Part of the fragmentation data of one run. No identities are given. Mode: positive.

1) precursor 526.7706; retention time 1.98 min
major, over 40% at m/z 110.0532, 203.0919, 341.2119.
moderate, 10 to 40% at m/z 84.0612, 129.0833, 155.0652, 159.0701, 188.0575, 195.1030, 224.1513, 230.1015, 361.1921, 376.6874, 379.2041.

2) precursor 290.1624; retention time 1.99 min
major, over 40% at m/z 86.0763, 110.0528, 131.0651, 132.0845, 143.1025.
moderate, 10 to 40% at m/z 84.0244, 84.0616, 113.0541, 129.0864, 159.0619, 174.0117, 189.1081, 219.1476, 229.0146.

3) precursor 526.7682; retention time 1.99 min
major, over 40% at m/z 110.0527, 203.0907, 341.2129.
moderate, 10 to 40% at m/z 102.0392, 129.0866, 155.0657, 185.0439, 185.0811, 188.0635, 204.0936, 223.1407, 361.1983, 424.7144, 526.7628.

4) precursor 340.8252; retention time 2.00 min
major, over 40% at m/z 86.0395, 110.0527, 120.0639, 127.0700, 132.0649, 155.0700, 175.1069, 244.1548, 266.1180, 323.1385.
moderate, 10 to 40% at m/z 147.0613, 171.0612, 188.0584, 260.1298.

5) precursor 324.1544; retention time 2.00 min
major, over 40% at m/z 272.1235.
moderate, 10 to 40% at m/z 84.0259, 86.0396, 86.0769, 110.0503, 115.0688, 120.0632, 129.0874, 141.0894, 166.0428, 177.0897, 200.1384, 255.1023, 292.1561.

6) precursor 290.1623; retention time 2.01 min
major, over 40% at m/z 84.0607, 86.0764, 129.0858, 131.0659, 132.0871, 143.1020.
moderate, 10 to 40% at m/z 84.0253, 100.0042, 110.0546, 120.0624, 144.1063, 171.1012, 174.0120, 279.0565.

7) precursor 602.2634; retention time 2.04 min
major, over 40% at m/z 244.1207, 414.1923, 415.1931.
moderate, 10 to 40% at m/z 84.0594, 86.0388, 129.0866, 143.0672, 155.0646, 188.0624, 199.0610, 227.0858, 245.1214, 301.1418, 582.3021.

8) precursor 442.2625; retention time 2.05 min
major, over 40% at m/z 230.1029.
moderate, 10 to 40% at m/z 86.0760, 133.0451, 147.0623, 185.1546, 213.0746, 244.1203.
minor, up to 10% at m/z 84.0262, 156.0651, 173.1165, 199.0961, 231.1029, 232.1060, 242.1028.

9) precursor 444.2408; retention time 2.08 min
major, over 40% at m/z 86.0769, 147.0612, 230.1024, 244.1184.
moderate, 10 to 40% at m/z 115.0695, 130.0332, 133.0456, 173.1161, 213.0767, 231.1067, 245.1228.
minor, up to 10% at m/z 84.0599, 185.1512, 227.0938.

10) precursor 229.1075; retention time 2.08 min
major, over 40% at m/z 84.0248, 86.0768, 116.0537.
minor, up to 10% at m/z 87.0801, 100.0567, 138.0745, 145.9142, 155.1029, 183.1010, 211.1028.

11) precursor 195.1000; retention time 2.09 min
major, over 40% at m/z 98.0420.
moderate, 10 to 40% at m/z 107.0337, 135.0277, 195.1016.
minor, up to 10% at m/z 84.0222, 84.9414, 125.0884, 150.0616, 151.1203, 169.1244.

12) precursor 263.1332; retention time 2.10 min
major, over 40% at m/z 86.0769.
moderate, 10 to 40% at m/z 84.0244, 87.0786, 120.0621, 129.0861, 139.0329, 157.1179, 167.0701, 195.0646.
minor, up to 10% at m/z 104.0345, 110.0548, 121.0673, 133.0180, 150.0454.

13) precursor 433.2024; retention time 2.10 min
major, over 40% at m/z 188.0581.
moderate, 10 to 40% at m/z 110.0534, 129.0877, 146.0449, 189.0656.
minor, up to 10% at m/z 84.0256, 86.0431, 118.0444, 141.0866, 147.0530, 147.0980, 206.0925, 244.1239, 247.1105.

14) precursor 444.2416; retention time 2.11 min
major, over 40% at m/z 147.0617, 244.1185.
moderate, 10 to 40% at m/z 86.0764, 130.0330, 173.1141, 227.0917, 230.1029, 245.1232.
minor, up to 10% at m/z 185.1508, 213.0765.

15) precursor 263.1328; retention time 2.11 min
major, over 40% at m/z 86.0770.
moderate, 10 to 40% at m/z 84.0250, 84.0609, 87.0811, 103.0366, 139.0318, 157.1155, 195.0616.
minor, up to 10% at m/z 85.0205, 104.0348, 129.0854, 147.0970, 167.0647, 244.1595.

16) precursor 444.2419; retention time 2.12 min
major, over 40% at m/z 147.0616, 244.1191.
moderate, 10 to 40% at m/z 86.0763, 130.0343, 173.1145, 227.0903, 230.1022, 245.1227.
minor, up to 10% at m/z 148.0643, 213.0760.

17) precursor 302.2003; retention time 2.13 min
major, over 40% at m/z 86.0775.
moderate, 10 to 40% at m/z 84.0248, 84.0609, 86.0392, 145.0810.
minor, up to 10% at m/z 99.0369, 110.0557, 113.0558, 114.0478, 120.0419, 120.0627, 143.0591, 147.0598, 189.1089.

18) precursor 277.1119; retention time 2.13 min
major, over 40% at m/z 120.0637, 130.0156, 146.0110, 158.0114.
moderate, 10 to 40% at m/z 84.0264, 84.0607, 86.0772, 91.0358, 100.0044, 112.0054, 136.0606, 172.0620, 195.0785, 231.1365.

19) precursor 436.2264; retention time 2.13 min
major, over 40% at m/z 110.0523, 188.0587.
moderate, 10 to 40% at m/z 84.0588, 88.0179, 120.0635, 129.0862, 136.0583, 146.0439, 147.0503, 155.0683, 189.0631, 223.1486, 231.1044, 244.1200.

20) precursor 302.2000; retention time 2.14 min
major, over 40% at m/z 86.0779.
moderate, 10 to 40% at m/z 82.0471, 84.0625, 110.0521, 114.0487, 199.1651, 244.1199.
minor, up to 10% at m/z 96.0290, 100.0581, 113.0523, 132.0611, 160.0278, 197.0856, 244.1528.

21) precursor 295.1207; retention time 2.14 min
major, over 40% at m/z 84.0241, 120.0636.
moderate, 10 to 40% at m/z 84.0621, 107.0322, 110.0542, 112.0700, 121.0670, 129.0851, 146.0108, 182.1159, 231.1055.
minor, up to 10% at m/z 84.9390, 95.0406, 175.1059.

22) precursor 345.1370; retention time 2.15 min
major, over 40% at m/z 86.0760, 130.0460, 136.0607.
moderate, 10 to 40% at m/z 84.0242, 84.0616, 110.0520, 116.0524, 119.0316, 129.0860, 130.0683, 147.0923, 155.0657, 157.0829, 343.1785.

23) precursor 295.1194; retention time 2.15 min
major, over 40% at m/z 84.0246, 120.0626.
moderate, 10 to 40% at m/z 84.0604, 100.0009, 102.0362, 107.0303, 110.0539, 129.0882, 166.0721, 230.1255.
minor, up to 10% at m/z 103.0353, 121.0634, 146.0088, 231.0983.

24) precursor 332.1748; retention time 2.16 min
major, over 40% at m/z 84.0229, 84.0593, 86.0766, 102.0367, 129.0891, 132.0868, 173.0770, 187.0919, 197.1190, 217.1066.
moderate, 10 to 40% at m/z 136.0596, 155.0673, 183.1329, 226.1069.

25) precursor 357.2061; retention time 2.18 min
major, over 40% at m/z 84.0609, 86.0766, 129.0861, 155.0659.
moderate, 10 to 40% at m/z 115.0713, 127.0701, 130.0699, 143.1006, 152.0662, 171.0973, 240.1558, 243.1241, 246.1710, 275.0850.

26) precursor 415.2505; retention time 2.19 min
major, over 40% at m/z 203.0932.
moderate, 10 to 40% at m/z 84.0625, 86.0749, 110.0532, 127.0700, 129.0867, 147.0615, 147.0966, 189.1069, 199.1661, 216.1173, 275.0873, 294.0526, 373.1337.

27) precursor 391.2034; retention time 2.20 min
major, over 40% at m/z 212.1154, 230.1302, 309.1717.
moderate, 10 to 40% at m/z 84.0610, 86.0410, 86.0789, 120.0640, 164.0914, 189.0719, 231.1317, 263.1680, 307.1578, 355.1789, 357.2000.

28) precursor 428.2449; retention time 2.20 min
major, over 40% at m/z 84.0603, 86.0769, 114.0500, 147.0605, 244.1187.
moderate, 10 to 40% at m/z 110.0534, 127.0704, 129.0838, 130.0340, 153.0882, 155.0679, 227.0919, 265.1629, 345.1389.

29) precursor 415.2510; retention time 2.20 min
major, over 40% at m/z 86.0769, 203.0894.
moderate, 10 to 40% at m/z 110.0522, 116.0536, 129.0845, 130.0348, 136.0607, 141.0876, 143.0668, 155.0668, 171.0625, 185.1545, 192.0897, 372.1971.

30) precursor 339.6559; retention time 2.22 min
major, over 40% at m/z 110.0532, 266.1165.
moderate, 10 to 40% at m/z 84.0257, 86.0412, 86.0768, 120.0636, 130.0340, 147.0614, 155.0785, 244.1198, 249.0883, 288.1016, 305.1283, 323.1396.

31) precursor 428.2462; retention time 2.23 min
major, over 40% at m/z 244.1190.
moderate, 10 to 40% at m/z 86.0769, 130.0333, 147.0617, 157.1185, 227.0933, 245.1198.
minor, up to 10% at m/z 84.0596, 110.0540, 185.1147, 226.1116.

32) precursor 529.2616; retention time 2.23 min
major, over 40% at m/z 127.0715, 187.0616, 187.0964.
moderate, 10 to 40% at m/z 84.0610, 86.0770, 155.0665, 163.0733, 167.0672, 173.0773, 183.1190, 226.1086, 244.1154, 245.1255, 343.1598.

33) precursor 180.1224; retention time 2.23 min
major, over 40% at m/z 84.0612.
moderate, 10 to 40% at m/z 86.0772, 124.0168, 129.0835.
minor, up to 10% at m/z 84.0246, 89.9210, 97.9513, 110.0537, 113.9453, 122.0508, 123.0243, 142.0032, 155.0359, 163.0674.

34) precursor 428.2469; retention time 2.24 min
major, over 40% at m/z 147.0620, 244.1188.
moderate, 10 to 40% at m/z 86.0766, 130.0339, 157.1179, 227.0924, 245.1207.
minor, up to 10% at m/z 84.0600, 114.0496, 129.0852, 148.0621.

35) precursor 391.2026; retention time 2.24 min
major, over 40% at m/z 230.1267.
moderate, 10 to 40% at m/z 110.0527, 116.0540, 164.0927, 189.0754, 212.1155, 231.1258, 307.1573, 309.1728, 355.1780.
minor, up to 10% at m/z 120.0630, 194.1060, 213.1223, 308.1632.

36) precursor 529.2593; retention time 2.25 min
major, over 40% at m/z 127.0701, 155.0675, 187.0595, 187.0955.
moderate, 10 to 40% at m/z 84.0612, 86.0768, 110.0544, 129.0870, 159.0625, 171.0593, 213.0742, 226.1114, 244.1207, 367.1456.

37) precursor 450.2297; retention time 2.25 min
major, over 40% at m/z 129.0868, 322.1625, 450.2285.
moderate, 10 to 40% at m/z 84.0236, 84.0616, 86.0427, 86.0774, 112.0700, 120.0642, 127.0722, 143.0634, 171.0623, 225.1189, 405.2060.

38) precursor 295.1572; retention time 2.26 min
major, over 40% at m/z 86.0766, 120.0630.
moderate, 10 to 40% at m/z 84.0236, 84.0614, 100.0039, 102.0391, 110.0528, 112.0696, 129.0853, 136.0588, 165.0370, 166.0736.
minor, up to 10% at m/z 87.0791, 146.0144.

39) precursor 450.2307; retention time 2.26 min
major, over 40% at m/z 84.0606, 86.0414, 129.0862, 322.1675, 450.2281.
moderate, 10 to 40% at m/z 86.0759, 110.0531, 115.0725, 143.0647, 155.0655, 156.0605, 199.0952, 405.2038, 433.1942.

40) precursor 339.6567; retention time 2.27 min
major, over 40% at m/z 120.0639, 177.0886.
moderate, 10 to 40% at m/z 86.0401, 86.0776, 110.0534, 129.0861, 143.0654, 171.0616, 175.1051, 178.0883.
minor, up to 10% at m/z 116.0552, 155.0765, 187.0604, 244.1547.

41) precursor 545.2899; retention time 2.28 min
major, over 40% at m/z 215.1275, 230.1024.
moderate, 10 to 40% at m/z 86.0404, 86.0768, 110.0538, 119.0642, 129.0858, 155.0651, 171.0612, 195.0632, 216.1317, 316.1794, 331.1540, 375.1425.

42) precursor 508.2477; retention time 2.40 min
major, over 40% at m/z 110.0534.
moderate, 10 to 40% at m/z 86.0767, 227.1024, 391.2025, 508.2467.
minor, up to 10% at m/z 84.0609, 111.0561, 120.0636, 129.0851, 156.0602, 209.0913, 392.2085, 419.1993, 437.2070.

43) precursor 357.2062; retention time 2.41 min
major, over 40% at m/z 86.0769, 129.0855, 148.0450, 226.1064.
moderate, 10 to 40% at m/z 84.0239, 84.0613, 110.0532, 115.0684, 120.0626, 130.0336, 187.0939, 198.1103, 199.0954, 243.1233.

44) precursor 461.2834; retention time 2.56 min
major, over 40% at m/z 110.0533, 157.0818, 223.1446, 229.1434.
moderate, 10 to 40% at m/z 86.0772, 178.1207, 183.1361, 205.0884, 230.1463, 251.1391.
minor, up to 10% at m/z 101.0523, 104.0344, 120.0641, 132.0859.

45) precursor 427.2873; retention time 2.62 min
major, over 40% at m/z 215.1270.
moderate, 10 to 40% at m/z 86.0769, 185.1521, 216.1302, 229.1441.
minor, up to 10% at m/z 169.1198, 183.1365.

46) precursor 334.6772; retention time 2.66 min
major, over 40% at m/z 86.0771, 201.1114, 212.0909, 229.1440.
moderate, 10 to 40% at m/z 141.0860, 143.1031, 156.0867, 167.0676, 184.0937, 195.0646, 202.1118, 309.1350.
minor, up to 10% at m/z 166.0717, 230.1455.

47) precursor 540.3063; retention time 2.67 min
major, over 40% at m/z 200.1269, 215.1281.
moderate, 10 to 40% at m/z 86.0767, 155.1018, 183.0997, 216.1296, 308.1890, 537.2998.
minor, up to 10% at m/z 120.0630, 201.1314, 228.1239, 229.1420, 316.1783, 409.2386.

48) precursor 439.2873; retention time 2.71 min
major, over 40% at m/z 183.1361, 211.1320.
moderate, 10 to 40% at m/z 86.0771, 116.0533, 184.1396, 212.1349, 229.1437, 324.2200, 326.1988.
minor, up to 10% at m/z 98.0409, 126.0384, 230.1478, 439.2873.

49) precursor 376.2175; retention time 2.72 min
major, over 40% at m/z 120.0639, 229.1445.
moderate, 10 to 40% at m/z 86.0769, 110.0537, 183.1373, 217.1229, 230.1485.
minor, up to 10% at m/z 103.0363, 121.0682, 169.1200, 185.1516, 188.0587, 245.1154, 251.1414.

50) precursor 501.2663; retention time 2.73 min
major, over 40% at m/z 136.0595, 215.1270, 229.1433.
moderate, 10 to 40% at m/z 86.0771, 127.0706, 155.0668, 169.1197, 181.0842, 197.1166, 230.1023, 272.1516, 292.1217, 339.1960, 421.1659.

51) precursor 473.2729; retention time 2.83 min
major, over 40% at m/z 229.1443.
moderate, 10 to 40% at m/z 86.0765, 120.0636, 183.1364, 217.1220, 218.1244, 230.1468, 245.1172.
minor, up to 10% at m/z 263.1282, 376.2193.

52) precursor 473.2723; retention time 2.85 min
major, over 40% at m/z 229.1442.
moderate, 10 to 40% at m/z 120.0642, 183.1371, 217.1223, 230.1469.
minor, up to 10% at m/z 86.0766, 104.0353, 110.0528, 211.1329, 218.1233, 245.1172, 263.1344.

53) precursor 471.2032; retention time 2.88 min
major, over 40% at m/z 229.1438.
moderate, 10 to 40% at m/z 84.0239, 86.0762, 116.0516, 120.0633, 129.0495, 171.0620, 189.0753, 199.0562, 212.0911, 217.0699, 217.1244, 230.1472.
minor, up to 10% at m/z 183.1366.

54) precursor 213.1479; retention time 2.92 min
major, over 40% at m/z 140.1277.
moderate, 10 to 40% at m/z 86.0769, 114.0747.
minor, up to 10% at m/z 84.0617, 84.9406, 98.0783, 100.0563, 141.1327, 168.1243, 185.1503, 213.1507.

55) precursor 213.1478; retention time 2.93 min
major, over 40% at m/z 140.1281, 168.1232.
moderate, 10 to 40% at m/z 84.0601, 86.0772, 100.0570, 114.0241, 114.0732, 211.1311, 213.1454.
minor, up to 10% at m/z 85.0196, 98.0772, 103.0380, 126.0706, 144.9684.

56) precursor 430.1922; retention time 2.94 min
major, over 40% at m/z 380.6582, 430.1904.
moderate, 10 to 40% at m/z 86.0756, 270.1225, 310.1516, 316.1351, 330.1312, 381.1596.
minor, up to 10% at m/z 199.1669, 365.6737, 381.6569, 383.1943, 407.6866, 423.1855.

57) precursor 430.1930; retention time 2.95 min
major, over 40% at m/z 380.6562, 381.1586, 430.1931.
moderate, 10 to 40% at m/z 84.0250, 86.0753, 199.1662, 310.1529, 311.1565, 323.1317, 330.1271, 356.6639, 381.6612, 407.1981.
minor, up to 10% at m/z 407.6857.

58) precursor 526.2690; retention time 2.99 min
major, over 40% at m/z 229.1434.
moderate, 10 to 40% at m/z 120.0635, 127.0698, 155.0678, 171.1342, 217.1230, 245.1175, 399.1947, 425.2068, 425.7064.
minor, up to 10% at m/z 136.0611, 235.1313, 302.1392, 371.1560.

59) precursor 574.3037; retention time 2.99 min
major, over 40% at m/z 116.0541, 187.0942, 229.1430.
moderate, 10 to 40% at m/z 84.0608, 86.0754, 120.0640, 173.1157, 183.1371, 188.0971, 211.1300, 226.1064, 245.1171, 251.1418, 327.2046.

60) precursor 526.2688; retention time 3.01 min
major, over 40% at m/z 229.1440.
moderate, 10 to 40% at m/z 86.0777, 120.0629, 136.0594, 155.0654, 171.1383, 230.1480, 245.1196, 286.1665, 341.1418, 343.1559, 371.1552, 399.1984, 425.2047.

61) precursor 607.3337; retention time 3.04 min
major, over 40% at m/z 230.1031.
moderate, 10 to 40% at m/z 136.0598, 185.1534, 213.1472, 231.1041, 337.2181, 365.2097.
minor, up to 10% at m/z 86.0781, 129.0850, 155.0648, 183.1344, 213.0745, 245.1140, 252.1200.

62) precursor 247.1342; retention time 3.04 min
major, over 40% at m/z 120.0639.
moderate, 10 to 40% at m/z 85.0211, 103.0352, 113.0175, 113.0897, 174.1130, 175.1171.
minor, up to 10% at m/z 91.0380, 105.0524, 117.0503, 154.0612, 170.0311, 197.1159, 237.0526.

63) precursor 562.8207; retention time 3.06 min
major, over 40% at m/z 171.1356, 199.0953, 227.0912, 342.1764, 344.1761, 455.2643.
moderate, 10 to 40% at m/z 118.0697, 120.0630, 199.1313, 229.1066, 245.1185, 456.2667, 472.2868, 555.3292.

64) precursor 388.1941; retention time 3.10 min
major, over 40% at m/z 171.1340, 368.6653, 369.1597.
moderate, 10 to 40% at m/z 120.0639, 166.0726, 177.0882, 197.1162, 199.1295, 297.1326, 306.1406, 311.1281, 337.1502, 346.6687, 385.1693.

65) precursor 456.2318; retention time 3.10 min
major, over 40% at m/z 136.0593.
moderate, 10 to 40% at m/z 120.0645, 235.1350.
minor, up to 10% at m/z 86.0755, 91.0362, 137.0618, 169.0857, 217.1232, 229.1428, 236.1395, 383.2275, 405.2073, 439.1891.

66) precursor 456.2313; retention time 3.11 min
major, over 40% at m/z 136.0603, 235.1343.
moderate, 10 to 40% at m/z 120.0645.
minor, up to 10% at m/z 137.0631, 217.1224, 219.1437, 229.1446, 230.1528, 245.1203, 263.1319, 292.1188, 325.1623, 405.2106, 439.1911.

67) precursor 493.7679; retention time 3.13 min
major, over 40% at m/z 86.0787, 116.0527, 136.0584, 155.0677, 217.1240, 337.2177.
moderate, 10 to 40% at m/z 183.1370, 229.1394, 235.1342, 245.1186, 252.1218, 365.2105, 366.2165, 399.2001.

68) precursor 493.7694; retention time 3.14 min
major, over 40% at m/z 116.0524, 136.0611, 155.0670, 183.1377, 245.1169, 263.1277, 337.2157.
moderate, 10 to 40% at m/z 84.0607, 86.0767, 110.0540, 211.1332, 235.1331, 252.1238, 399.2010.

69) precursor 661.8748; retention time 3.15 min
major, over 40% at m/z 245.1038.
moderate, 10 to 40% at m/z 86.0770, 120.0632, 129.0860, 201.1109, 246.1024, 583.3218.
minor, up to 10% at m/z 136.0627, 143.1026, 229.1444, 235.1366, 244.1190, 398.2421, 455.2749.

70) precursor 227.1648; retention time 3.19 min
major, over 40% at m/z 86.0769.
moderate, 10 to 40% at m/z 114.0726, 154.1444.
minor, up to 10% at m/z 79.0338, 125.0532, 137.1164, 155.1506, 182.1420.

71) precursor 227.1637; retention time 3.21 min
major, over 40% at m/z 86.0769, 154.1449.
moderate, 10 to 40% at m/z 98.0772, 114.0735, 182.1393.
minor, up to 10% at m/z 81.0351, 81.0490, 113.0195, 114.0275, 126.0755, 141.0886, 143.9867, 181.0850, 199.1640.

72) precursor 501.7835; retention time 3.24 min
major, over 40% at m/z 136.0590, 217.1212, 229.1424, 383.2238.
moderate, 10 to 40% at m/z 86.0765, 155.0710, 183.1373, 185.1522, 213.1472, 230.1456, 245.1151, 246.1255, 286.1681, 399.1972.

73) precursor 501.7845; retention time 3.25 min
major, over 40% at m/z 136.0589, 185.1512, 213.1487, 229.1445, 245.1175.
moderate, 10 to 40% at m/z 86.0773, 120.0654, 155.0657, 217.1232, 230.1461, 233.1150, 286.1655, 383.2210, 399.1919.

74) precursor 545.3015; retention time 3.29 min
major, over 40% at m/z 173.1139, 201.1105, 229.1450, 383.2241.
moderate, 10 to 40% at m/z 86.0761, 120.0654, 155.0677, 233.1151, 245.1138, 264.1310, 286.1714, 300.1858, 332.1498, 342.1817.

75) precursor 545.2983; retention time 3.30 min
major, over 40% at m/z 86.0764, 173.1163, 201.1107, 229.1440, 383.2236.
moderate, 10 to 40% at m/z 129.0825, 136.0613, 155.0670, 202.1152, 211.0932, 217.1239, 255.1596, 261.1160, 300.1825.

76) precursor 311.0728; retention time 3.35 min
major, over 40% at m/z 155.9960, 156.0615.
moderate, 10 to 40% at m/z 92.0303, 108.0273, 218.0112, 311.0735.
minor, up to 10% at m/z 154.0453, 157.9894, 173.0426, 230.0662, 245.0916, 295.0974.

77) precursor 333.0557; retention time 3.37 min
major, over 40% at m/z 130.0495, 333.0579.
moderate, 10 to 40% at m/z 96.0263, 136.0253, 156.0652, 188.0652, 193.9549, 212.9577, 230.9941, 248.0744, 263.0623, 303.1125, 311.0755, 317.1197.

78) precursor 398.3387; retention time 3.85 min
major, over 40% at m/z 398.3387.
moderate, 10 to 40% at m/z 158.8944.
minor, up to 10% at m/z 142.9818, 176.0503, 194.9208, 204.8878, 209.0698, 225.0964, 295.2153, 312.8058, 329.1268, 341.1660, 349.1363, 355.0964.

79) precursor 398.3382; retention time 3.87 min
major, over 40% at m/z 398.3343.
moderate, 10 to 40% at m/z 130.0677, 194.9325, 287.2128, 314.8567.
minor, up to 10% at m/z 99.0083, 133.0585, 133.9561, 167.0161, 184.9536, 204.0406, 318.9265, 359.8411, 378.0717.

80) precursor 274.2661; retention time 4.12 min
major, over 40% at m/z 274.2656.
moderate, 10 to 40% at m/z 88.0557, 256.2533.
minor, up to 10% at m/z 82.0456, 83.0388, 86.9706, 102.0742, 106.0692, 136.9152, 140.0514, 158.9089, 178.9335, 193.0161, 194.9204.

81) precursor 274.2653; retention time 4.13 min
major, over 40% at m/z 274.2654.
moderate, 10 to 40% at m/z 88.0561, 106.0679, 256.2537.
minor, up to 10% at m/z 89.0580, 102.0738, 172.9976, 230.2360, 231.2403, 254.1611, 257.2549, 258.2642.

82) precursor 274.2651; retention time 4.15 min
major, over 40% at m/z 274.2649.
moderate, 10 to 40% at m/z 88.0568, 106.0679, 256.2535.
minor, up to 10% at m/z 85.0816, 89.0599, 99.9679, 102.0734, 230.2370, 257.2571.

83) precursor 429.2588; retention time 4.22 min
major, over 40% at m/z 429.2552.
moderate, 10 to 40% at m/z 90.9613, 128.9382, 328.9011.
minor, up to 10% at m/z 151.0978, 152.0959, 168.9204, 226.9350, 244.8621, 250.9304, 285.9946, 300.8864, 328.8594, 351.0567.

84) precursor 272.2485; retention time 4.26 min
major, over 40% at m/z 88.0551, 254.2395, 256.2564, 272.2471.
moderate, 10 to 40% at m/z 86.0396, 100.0566, 106.0660, 167.9904, 175.0177, 226.8998, 228.9028, 229.0399, 230.2333, 257.2573.

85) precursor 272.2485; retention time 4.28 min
major, over 40% at m/z 254.2386.
moderate, 10 to 40% at m/z 86.0397, 88.0571, 100.0595, 102.0728, 106.0714, 158.9137, 230.2363, 256.2531, 272.2484.
minor, up to 10% at m/z 89.0552, 94.0526, 197.0348, 213.2286.

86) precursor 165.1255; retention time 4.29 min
major, over 40% at m/z 84.9395.
moderate, 10 to 40% at m/z 91.0363, 103.0355, 114.0222, 120.0642, 129.9648, 138.0049, 147.0000.
minor, up to 10% at m/z 106.0490, 116.9801, 123.9879, 133.0003, 144.9298, 149.0170.

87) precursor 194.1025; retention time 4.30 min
major, over 40% at m/z 107.0316, 135.0285.
moderate, 10 to 40% at m/z 84.9403, 124.0940, 160.9092.
minor, up to 10% at m/z 91.0329, 105.0524, 109.9254, 128.9365, 151.0917, 153.0505, 185.9647.

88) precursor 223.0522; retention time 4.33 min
major, over 40% at m/z 190.9890, 207.0204, 209.0022, 209.9993.
moderate, 10 to 40% at m/z 101.0144, 135.0282, 162.1179, 167.9780, 170.9132, 176.9682, 191.9459, 191.9922, 192.9898, 194.9794.

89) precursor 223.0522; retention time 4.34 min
major, over 40% at m/z 190.9879, 207.0198, 208.9993.
moderate, 10 to 40% at m/z 93.0415, 101.9333, 119.9475, 126.9470, 132.9994, 172.9473, 191.9903, 208.0196, 209.9985, 214.9711.
minor, up to 10% at m/z 84.9396.

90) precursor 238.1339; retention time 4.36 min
major, over 40% at m/z 178.1095.
moderate, 10 to 40% at m/z 121.0245, 136.0952, 165.0906, 171.0144, 183.8950.
minor, up to 10% at m/z 94.0473, 97.9727, 109.0474, 137.0750, 146.8938, 167.9823, 203.8707, 212.9488.

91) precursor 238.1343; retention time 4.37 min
major, over 40% at m/z 178.1087.
moderate, 10 to 40% at m/z 109.0475, 123.1086, 137.0823, 148.0607, 170.0940, 179.1109.
minor, up to 10% at m/z 112.0207, 136.0981, 149.0619, 150.0940, 157.1547, 200.9413, 210.0906.

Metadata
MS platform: maXis
Study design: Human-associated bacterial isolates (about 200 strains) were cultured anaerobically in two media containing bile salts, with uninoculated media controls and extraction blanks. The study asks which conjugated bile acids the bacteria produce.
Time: 72 h anaerobic incubation
Run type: medium control
Extract: methanol
Medium: reinforced clostridial medium with bile salts
Strain: Prevotella oris F0302
Method: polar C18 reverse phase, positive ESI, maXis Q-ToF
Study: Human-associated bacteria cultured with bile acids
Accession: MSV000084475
